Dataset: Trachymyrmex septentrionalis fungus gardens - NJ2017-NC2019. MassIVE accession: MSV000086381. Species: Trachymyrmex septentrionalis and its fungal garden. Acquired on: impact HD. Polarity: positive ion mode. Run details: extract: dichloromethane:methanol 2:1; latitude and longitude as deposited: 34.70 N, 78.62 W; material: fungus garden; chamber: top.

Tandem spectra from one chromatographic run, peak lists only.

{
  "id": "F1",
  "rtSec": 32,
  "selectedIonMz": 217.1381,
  "mz_array": [72.048,116.044,70.032,124.050,116.080,95.021,96.999,118.060,73.052,184.089,114.030,139.016,79.022,142.026,170.061,125.053,85.033,82.034,130.040,107.021,109.038,135.056,128.042,156.047,140.047,156.020,113.031,137.039],
  "intensity_array": [100,60,28,15,11,10,9,8,8,8,7,6,6,6,6,6,5,5,5,5,5,5,4,4,4,4,4,4]
}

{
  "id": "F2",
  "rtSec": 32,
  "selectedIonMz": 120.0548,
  "mz_array": [103.026,91.024,77.006,95.021,120.055,104.030,118.039,102.018,105.018,92.029,65.004,117.032,81.003],
  "intensity_array": [100,48,32,14,13,13,12,11,10,7,7,3,3]
}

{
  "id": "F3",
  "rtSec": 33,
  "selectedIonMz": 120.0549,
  "mz_array": [103.026,91.024,77.006,104.030,95.021,105.017,120.055,92.029,118.039,93.040,102.019,65.005],
  "intensity_array": [100,47,31,17,13,10,9,6,6,5,5,4]
}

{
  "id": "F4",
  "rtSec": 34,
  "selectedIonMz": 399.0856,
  "mz_array": [249.025,279.038,120.055,275.042,166.065,250.029,303.040,219.013,327.041,261.025,289.059,280.041,315.039,233.029,276.046,345.052,121.058,273.027,165.034,299.044,328.043,149.037,304.044,251.029,281.042,290.062,287.045,220.016],
  "intensity_array": [100,76,52,40,19,16,15,14,14,12,12,11,9,9,7,6,5,4,3,3,3,3,3,3,3,2,2,2]
}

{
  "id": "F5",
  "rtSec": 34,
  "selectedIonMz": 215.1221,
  "mz_array": [116.044,109.001,70.032,72.048,84.050,105.042,95.019,97.037,109.037,124.051,135.057,86.066,83.019,81.003,111.018,107.057,136.999,128.048,152.047,215.125,94.034,81.039,116.080,127.017,91.025,168.041,145.053,184.087],
  "intensity_array": [100,29,27,24,14,13,11,10,10,9,8,7,7,6,6,6,6,5,5,5,5,5,5,5,5,5,5,4]
}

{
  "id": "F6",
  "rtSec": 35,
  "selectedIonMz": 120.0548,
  "mz_array": [103.027,91.024,77.007,120.055,102.019,92.028,104.030,95.020,93.040,65.004,118.038,78.009,81.001,105.022],
  "intensity_array": [100,56,44,26,22,17,15,13,11,8,8,6,6,6]
}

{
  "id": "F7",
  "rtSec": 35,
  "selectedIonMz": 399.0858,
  "mz_array": [249.025,120.055,279.038,275.043,166.065,303.038,327.040,219.012,250.029,261.026,121.057,289.058,211.041,280.041,315.040,233.031,116.044,345.050,149.037,131.023,276.046,103.027,397.163,227.087,271.048,167.067,225.061,251.030],
  "intensity_array": [100,96,65,33,32,17,16,15,13,12,11,11,10,9,9,8,8,7,6,6,6,5,5,4,4,4,4,4]
}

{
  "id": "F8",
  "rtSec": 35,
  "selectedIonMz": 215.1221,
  "mz_array": [116.044,70.032,109.002,72.049,105.041,107.021,151.054,95.022,123.019,137.000,83.017,81.002,86.029,124.051,123.054,95.057,110.031,101.030,135.020,144.023,133.041,91.024,117.047,82.034,130.037,121.041,106.043,79.023],
  "intensity_array": [100,52,48,33,18,13,12,12,11,11,10,10,10,9,8,8,8,8,7,7,7,7,7,7,7,7,7,6]
}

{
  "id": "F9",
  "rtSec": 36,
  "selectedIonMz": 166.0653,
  "mz_array": [120.055,103.026,91.025,93.041,121.058,104.030,77.006,79.023,119.047,107.021,95.020,105.016],
  "intensity_array": [100,90,11,8,7,5,5,5,4,3,3,2]
}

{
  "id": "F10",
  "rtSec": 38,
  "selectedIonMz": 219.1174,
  "mz_array": [86.066,132.077,158.040,97.000,109.038,124.050,173.109,130.041,79.023,91.025,132.020,95.020,125.036,97.994,93.042,83.018,157.056,113.032,60.010,95.058,105.042,97.037,107.021,190.030,121.039,137.037,139.015,111.019],
  "intensity_array": [100,32,20,18,15,14,14,12,12,12,11,11,11,9,9,9,8,8,8,7,7,7,7,6,6,6,6,5]
}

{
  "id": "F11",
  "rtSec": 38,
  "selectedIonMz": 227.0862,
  "mz_array": [190.979,84.013,208.990,116.044,70.032,106.986,161.086,134.983,189.084,84.051,91.024,169.112,142.062,119.059,109.038,105.042,181.075,118.987,117.046,79.024,124.049,162.068,98.032,163.020,138.029,137.074,108.054,123.019],
  "intensity_array": [100,95,89,87,68,32,30,29,24,23,21,20,17,16,16,15,14,12,12,11,11,10,10,10,10,9,9,9]
}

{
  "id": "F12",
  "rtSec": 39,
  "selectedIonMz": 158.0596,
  "mz_array": [70.032,98.031,96.999,116.043,130.040,84.051,83.019,111.017,68.999,65.008],
  "intensity_array": [100,42,36,18,15,9,9,8,8,5]
}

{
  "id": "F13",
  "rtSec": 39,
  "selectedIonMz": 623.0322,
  "mz_array": [623.032,540.004,477.985,558.015,393.964,475.990,455.982,413.970,415.966,541.008,331.945,351.951,289.931,457.978,353.948,125.967,373.956,290.917],
  "intensity_array": [100,90,39,27,22,18,17,12,12,10,10,7,6,5,4,4,4,4]
}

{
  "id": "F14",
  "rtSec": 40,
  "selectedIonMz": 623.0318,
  "mz_array": [623.032,540.004,477.986,558.014,475.991,393.963,455.983,415.967,413.971,331.944,541.005,351.952,289.931,373.957,457.979,287.935,125.967,395.959],
  "intensity_array": [100,82,30,28,17,17,14,12,11,11,9,8,5,4,4,4,4,4]
}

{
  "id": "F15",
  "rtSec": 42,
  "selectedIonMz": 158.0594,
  "mz_array": [70.032,96.999,112.046,116.042,98.031,71.018,130.042,115.025,79.023,113.031,71.034,144.036],
  "intensity_array": [100,17,14,12,11,11,7,7,7,6,6,5]
}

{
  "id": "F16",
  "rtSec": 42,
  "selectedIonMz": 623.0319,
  "mz_array": [623.032,540.004,477.985,558.015,393.964,455.982,475.990,415.965,413.970,541.005,331.945,351.952,289.931,457.975,395.961,478.985,269.924],
  "intensity_array": [100,85,32,27,20,17,16,12,11,8,8,7,5,5,4,4,4]
}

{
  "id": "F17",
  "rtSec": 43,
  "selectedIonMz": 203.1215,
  "mz_array": [86.066,132.077,125.036,91.026,72.047,95.020,93.043,111.017,97.036,139.016,87.070,84.999,84.013,96.999,128.047,99.015,121.041,138.069,71.015,95.055,79.021,115.014,157.112,81.003,120.062,131.048,103.029,109.036],
  "intensity_array": [100,30,11,10,10,9,6,5,5,4,4,3,3,3,3,3,3,3,3,3,3,3,3,2,2,2,2,2]
}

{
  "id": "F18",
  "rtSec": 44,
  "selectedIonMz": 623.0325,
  "mz_array": [623.031,540.004,477.986,558.015,393.963,475.990,455.983,413.970,331.945,415.968,541.009,351.952,289.931,457.978,290.918,353.947,291.927,478.985,329.949],
  "intensity_array": [100,95,37,28,21,20,18,13,12,11,9,8,6,6,4,4,4,4,4]
}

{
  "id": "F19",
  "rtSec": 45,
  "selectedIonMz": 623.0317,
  "mz_array": [623.033,540.005,477.986,558.015,455.983,475.991,393.965,413.972,331.944,541.007,415.966,351.951,289.931,457.982,391.967,373.959,395.958,353.947,269.924],
  "intensity_array": [100,89,36,27,17,17,17,13,11,10,10,8,7,6,4,4,4,4,4]
}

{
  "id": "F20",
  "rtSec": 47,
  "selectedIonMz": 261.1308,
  "mz_array": [84.014,86.066,132.077,197.110,102.028,144.041,129.040,135.055,137.036,243.120,151.053,123.055,133.078,183.038,105.042,150.980,198.112,162.056,97.036,107.058,137.070,107.022,139.014,165.034,84.997,114.030,147.056,165.071],
  "intensity_array": [100,59,36,32,26,11,7,6,6,6,6,6,5,4,4,4,4,4,4,4,4,4,4,4,4,4,3,3]
}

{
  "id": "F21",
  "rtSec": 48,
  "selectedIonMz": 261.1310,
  "mz_array": [84.014,86.066,132.077,197.111,102.027,144.042,135.057,109.036,137.035,163.054,123.057,243.120,95.019,167.054,162.055,87.068,131.061,141.036,107.059,121.039,105.041,139.015,125.034,139.052,165.069,119.057,152.086,129.040],
  "intensity_array": [100,64,42,34,25,17,15,10,10,8,8,7,7,7,7,6,6,6,6,5,5,5,5,5,4,4,4,4]
}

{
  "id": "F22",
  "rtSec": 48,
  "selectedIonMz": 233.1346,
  "mz_array": [84.998,109.038,144.079,95.020,91.025,135.056,86.066,107.059,139.052,137.036,155.047,95.055,74.028,97.036,151.052,171.025,107.021,153.034,125.032,121.039,105.040,83.018,173.060,132.075,169.065,133.040,188.052,231.153],
  "intensity_array": [100,30,23,21,18,14,14,13,12,12,11,11,10,10,10,9,9,9,9,9,9,9,8,8,8,8,8,7]
}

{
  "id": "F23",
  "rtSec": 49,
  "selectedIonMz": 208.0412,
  "mz_array": [146.037,128.024,148.017,205.990,129.027,91.024,147.041,146.072,177.991,118.039,103.027,132.056,192.996,106.002,108.054,160.019,111.053,112.994,115.027,164.046,149.023,120.054,164.997,107.056,163.977,162.040,79.021,145.064],
  "intensity_array": [100,76,17,13,12,12,12,9,9,8,8,8,7,7,7,7,6,6,6,6,6,6,6,5,5,5,5,5]
}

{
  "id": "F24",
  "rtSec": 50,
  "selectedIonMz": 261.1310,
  "mz_array": [84.014,86.066,132.078,102.027,197.110,109.038,151.052,135.056,95.019,165.069,123.056,181.066,85.017,111.017,149.072,133.079,163.055,107.058,144.043,198.113,129.041,152.084,179.049,99.015,137.035,149.036,167.051,141.034],
  "intensity_array": [100,78,51,29,29,14,14,13,8,8,8,7,7,6,6,6,6,6,6,6,6,6,6,5,5,5,5,5]
}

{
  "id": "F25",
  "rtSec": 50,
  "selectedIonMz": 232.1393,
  "mz_array": [84.997,86.066,95.020,171.024,105.043,135.056,139.051,188.053,144.078,153.072,109.037,79.023,93.040,107.022,123.054,151.052,81.040,123.019,135.021,127.013,111.016,107.058,139.015,91.025,95.058,112.053,111.052,101.031],
  "intensity_array": [100,35,19,10,10,10,9,9,8,8,8,7,7,6,6,6,6,6,6,6,5,5,5,5,5,5,5,5]
}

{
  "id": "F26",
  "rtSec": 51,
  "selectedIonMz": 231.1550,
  "mz_array": [86.066,84.998,95.056,95.020,105.042,91.025,93.041,125.033,69.036,135.059,109.037,79.022,123.055,137.035,153.033,97.036,151.052,84.050,171.021,153.068,150.066,119.060,147.058,107.057,137.072,135.020,171.048,111.053],
  "intensity_array": [100,36,14,14,12,10,10,9,9,9,8,7,7,6,6,6,5,5,5,5,5,5,5,5,5,5,5,5]
}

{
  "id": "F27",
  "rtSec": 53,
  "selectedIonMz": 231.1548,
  "mz_array": [86.066,138.068,84.997,91.024,135.056,119.060,69.037,105.042,153.032,123.053,137.035,107.058,111.017,95.056,93.040,150.068,125.034,147.056,109.037,139.051,121.041,139.069,151.053,79.022,95.019,81.038,166.065,149.038],
  "intensity_array": [100,28,25,18,17,14,13,12,11,11,10,10,10,9,9,9,8,8,7,7,6,6,6,6,6,6,6,5]
}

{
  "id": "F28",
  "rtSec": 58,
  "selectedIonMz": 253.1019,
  "mz_array": [120.055,166.065,146.038,135.056,119.060,121.058,111.053,162.070,145.078,93.041,206.098,103.025,151.051,105.043,121.038,111.016,207.092,121.076,144.058,123.055,126.064,147.079,193.029,149.073,146.075,134.071,123.017,137.035],
  "intensity_array": [100,24,11,8,8,8,8,7,7,6,6,6,6,5,5,5,5,5,5,4,4,4,4,4,4,4,4,3]
}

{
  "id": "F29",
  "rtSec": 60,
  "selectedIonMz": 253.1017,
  "mz_array": [120.055,166.065,91.026,93.040,107.022,151.053,146.036,103.026,149.073,121.059,145.079,131.023,135.058,121.002,134.072,147.080,162.072,117.043,163.089,107.057,159.060,92.019,105.043,95.020,97.035,192.085,119.058,191.088],
  "intensity_array": [100,20,11,10,10,8,7,7,7,7,7,7,6,6,6,6,6,5,5,5,5,5,5,5,5,5,4,4]
}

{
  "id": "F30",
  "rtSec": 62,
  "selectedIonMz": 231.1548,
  "mz_array": [72.048,86.066,116.044,70.032,91.024,123.055,109.036,137.035,69.036,132.078,121.038,119.060,107.058,135.057,155.048,158.074,79.023,151.052,95.056,84.014,93.041,134.073,95.020,73.052,174.107,103.026,117.045,107.021],
  "intensity_array": [100,82,56,31,17,15,14,13,12,11,11,10,10,9,8,7,7,7,6,6,6,6,6,6,6,5,5,5]
}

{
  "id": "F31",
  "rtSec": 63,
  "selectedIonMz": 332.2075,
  "mz_array": [86.066,185.145,143.094,183.094,144.042,72.048,102.027,162.054,125.046,84.013,155.059,171.054,201.105,84.048,154.077,166.029,120.040,130.025,111.017,116.043,109.037,199.160,107.057,213.139,146.038,219.117,132.075,330.150],
  "intensity_array": [100,45,33,29,27,27,21,21,20,17,13,13,12,10,10,10,8,8,8,8,8,7,7,7,7,7,7,6]
}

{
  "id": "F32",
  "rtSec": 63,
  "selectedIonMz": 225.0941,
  "mz_array": [120.055,133.003,204.996,223.010,103.027,225.092,135.056,109.038,117.043,119.059,107.058,166.029,123.018,137.072,136.053,135.020,86.064,116.044,120.019,134.010,146.072,161.003,133.076,129.043,190.974,121.059,123.058,105.040],
  "intensity_array": [100,39,22,21,18,17,15,14,13,11,10,10,10,9,9,9,9,8,8,8,8,8,8,7,7,7,7,7]
}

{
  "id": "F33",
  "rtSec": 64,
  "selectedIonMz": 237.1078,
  "mz_array": [120.055,132.056,172.019,200.016,166.065,103.027,121.058,105.042,130.041,116.023,145.999,146.036,174.034,192.083,107.022,144.021,91.025,117.030,93.040,133.057,131.024,173.023,201.020,128.025,107.058],
  "intensity_array": [100,18,15,12,10,10,8,7,6,5,5,4,4,4,4,4,3,3,3,3,2,2,2,2,2]
}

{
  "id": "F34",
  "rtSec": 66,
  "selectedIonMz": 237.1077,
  "mz_array": [120.055,172.019,132.056,200.016,116.022,166.065,103.026,144.021,105.042,121.058,173.023,192.083,146.001,91.025,117.031,133.059,145.023,146.036,148.015,149.038,131.024,135.057,79.023,235.139,118.039,201.017,97.036,93.041],
  "intensity_array": [100,31,25,19,11,10,10,9,8,8,6,5,4,4,4,3,3,3,3,3,3,2,2,2,2,2,2,2]
}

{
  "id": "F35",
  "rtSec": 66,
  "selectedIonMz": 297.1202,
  "mz_array": [297.120,120.055,279.107,84.015,121.038,295.112,162.037,149.041,159.059,132.058,157.038,137.036,124.048,105.042,189.071,156.047,97.036,237.106,187.090,192.047,129.045,93.041,107.055,242.138,165.032,122.034,155.011,180.010],
  "intensity_array": [100,13,9,6,5,5,5,5,5,4,4,4,4,4,4,4,4,4,4,4,4,4,4,4,3,3,3,3]
}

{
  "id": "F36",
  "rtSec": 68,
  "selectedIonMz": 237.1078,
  "mz_array": [120.054,172.019,132.056,200.016,166.065,116.023,121.058,144.021,105.043,103.026,107.023,131.025,192.082,133.060,174.034,117.029,218.138,130.040,146.003,93.041,148.015,119.054,146.039,173.023,104.029,115.028,151.025,97.037],
  "intensity_array": [100,27,25,19,13,10,9,9,9,8,6,6,5,5,4,4,4,4,4,3,3,3,3,3,3,3,3,2]
}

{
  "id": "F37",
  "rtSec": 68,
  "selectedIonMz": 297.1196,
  "mz_array": [297.119,295.110,120.055,84.050,116.044,178.066,161.075,117.044,109.037,149.074,279.107,95.021,139.011,161.038,162.072,191.020,123.019,122.042,163.050,70.031,98.030,108.017,208.077,133.042,215.086,83.030,162.031,232.085],
  "intensity_array": [100,10,10,10,8,7,5,5,5,5,5,5,5,4,4,4,4,4,4,4,4,4,4,4,4,4,4,4]
}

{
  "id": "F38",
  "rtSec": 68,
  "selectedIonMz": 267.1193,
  "mz_array": [120.055,166.064,74.028,121.038,146.037,91.026,121.058,131.025,158.077,132.055,136.039,179.053,176.050,103.024,221.109,265.144,107.021,135.057,181.064,159.057,162.071,122.035,176.090,181.034,143.058,146.987,109.076,175.053],
  "intensity_array": [100,19,12,8,8,8,8,6,5,5,5,5,5,5,5,5,5,5,5,4,4,4,4,4,4,4,4,4]
}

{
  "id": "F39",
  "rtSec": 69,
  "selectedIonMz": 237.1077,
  "mz_array": [120.054,172.019,166.065,132.056,200.016,116.023,103.026,121.058,144.020,135.056,218.137,173.022,105.042,201.020,134.072,117.028,130.041,95.021,145.023,148.018,146.000,146.039,104.029,176.086,220.007,131.022,107.023],
  "intensity_array": [100,19,16,15,13,12,10,9,7,5,5,4,4,4,4,3,3,3,3,3,2,2,2,2,2,2,2]
}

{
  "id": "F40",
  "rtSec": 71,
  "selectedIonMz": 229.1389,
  "mz_array": [116.045,86.066,70.032,93.041,119.059,135.056,138.068,107.058,95.021,107.021,111.017,125.034,97.038,117.043,136.051,95.056,105.043,150.068,131.061,81.039,165.070,123.054,109.040,91.025,122.034,182.058,69.037,121.040],
  "intensity_array": [100,71,42,16,14,13,10,10,8,8,8,8,8,8,8,8,7,7,7,7,6,6,6,6,6,6,5,5]
}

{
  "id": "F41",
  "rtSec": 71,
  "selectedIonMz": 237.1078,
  "mz_array": [120.055,172.019,200.016,116.023,121.060,166.065,144.020,132.057,103.027,146.000,218.137,173.023,176.086,91.023,130.041,134.071,149.037,171.009,207.061,161.073,117.028,191.062,135.058,109.037,164.084,79.022,105.043,143.061],
  "intensity_array": [100,27,18,17,9,8,8,8,7,5,5,5,4,4,4,3,3,3,3,3,3,3,3,3,3,2,2,2]
}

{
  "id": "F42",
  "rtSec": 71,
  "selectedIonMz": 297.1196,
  "mz_array": [297.119,120.055,166.067,164.072,279.106,121.058,218.027,84.013,116.044,281.129,145.040,135.020,136.052,295.102,70.031,86.066,167.068,114.064,193.066,186.070,135.060,150.070,177.069,295.064,140.045,167.048,159.094,165.000],
  "intensity_array": [100,33,14,7,7,6,6,5,5,5,5,4,4,4,4,3,3,3,3,3,3,3,3,3,3,3,3,3]
}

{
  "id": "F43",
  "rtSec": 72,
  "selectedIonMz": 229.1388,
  "mz_array": [116.044,70.032,86.067,105.042,93.040,133.075,119.059,135.056,117.045,91.025,123.054,137.035,97.037,121.040,109.038,147.058,79.023,165.070,111.055,149.073,150.073,81.039,139.051,149.036,111.020,69.037,123.019,136.052],
  "intensity_array": [100,59,34,13,11,9,9,8,8,8,7,7,6,6,6,6,5,5,5,5,5,5,5,4,4,4,4,4]
}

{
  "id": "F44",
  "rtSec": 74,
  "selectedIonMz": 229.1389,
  "mz_array": [116.044,86.066,70.032,119.060,121.037,79.023,93.040,107.058,105.042,91.023,117.045,167.050,135.057,95.018,149.038,107.023,111.054,95.057,139.014,136.054,163.051,97.035,137.038,165.070,123.054,133.075,149.070,147.060],
  "intensity_array": [100,46,38,10,9,8,7,7,7,6,6,6,5,5,5,5,5,5,4,4,4,4,4,4,3,3,3,3]
}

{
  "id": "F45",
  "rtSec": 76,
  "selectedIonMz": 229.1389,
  "mz_array": [116.044,86.066,70.032,107.058,119.060,105.044,91.025,93.041,81.039,123.054,135.056,153.032,149.039,109.037,117.047,111.052,121.038,139.051,79.022,167.050,95.021,67.020,149.074,133.077,121.076,122.034,131.061,115.030],
  "intensity_array": [100,41,29,12,11,8,8,6,6,6,6,6,6,6,5,4,4,4,4,4,4,4,4,4,3,3,3,3]
}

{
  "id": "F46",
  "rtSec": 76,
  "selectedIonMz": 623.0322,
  "mz_array": [623.032,540.004,477.986,558.016,475.990,393.964,455.982,413.971,331.944,415.966,541.005,351.952,289.933,353.947,478.986,457.978,395.960],
  "intensity_array": [100,85,33,28,20,17,17,11,11,10,8,7,6,4,4,4,4]
}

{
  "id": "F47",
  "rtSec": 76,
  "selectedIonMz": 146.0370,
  "mz_array": [146.037,118.039,91.025,117.032,104.022,128.024,77.007,95.020,94.035,81.003,129.026,92.027,105.012,90.013],
  "intensity_array": [100,12,12,10,8,8,5,2,2,1,1,1,1,1]
}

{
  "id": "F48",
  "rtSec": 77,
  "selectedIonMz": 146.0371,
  "mz_array": [146.037,91.024,117.031,118.038,128.025,77.007,104.022,95.020,92.028,105.019,94.035,129.024,65.005,78.014,81.037,116.022,81.000,119.025],
  "intensity_array": [100,15,11,11,7,6,5,3,1,1,1,1,1,1,1,1,1,1]
}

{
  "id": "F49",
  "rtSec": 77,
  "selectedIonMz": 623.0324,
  "mz_array": [623.032,540.004,477.987,558.015,475.990,393.964,455.983,415.966,413.970,541.007,351.951,331.946,289.932,457.979,353.947],
  "intensity_array": [100,91,34,32,23,19,18,13,13,11,10,10,6,6,5]
}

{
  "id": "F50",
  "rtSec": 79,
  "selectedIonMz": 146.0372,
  "mz_array": [146.037,91.025,117.031,128.024,118.038,104.022,95.021,77.008,105.020,119.042,92.025,129.023,105.005,116.025,94.035,130.052,65.006],
  "intensity_array": [100,15,9,9,8,6,3,3,2,1,1,1,1,1,1,1,1]
}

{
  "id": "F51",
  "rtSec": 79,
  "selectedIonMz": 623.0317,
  "mz_array": [623.031,540.004,477.986,558.015,475.990,455.984,393.963,413.971,415.967,541.006,331.944,351.951,289.932,353.946,457.982,478.985],
  "intensity_array": [100,88,31,28,18,17,17,10,10,9,8,8,6,5,5,4]
}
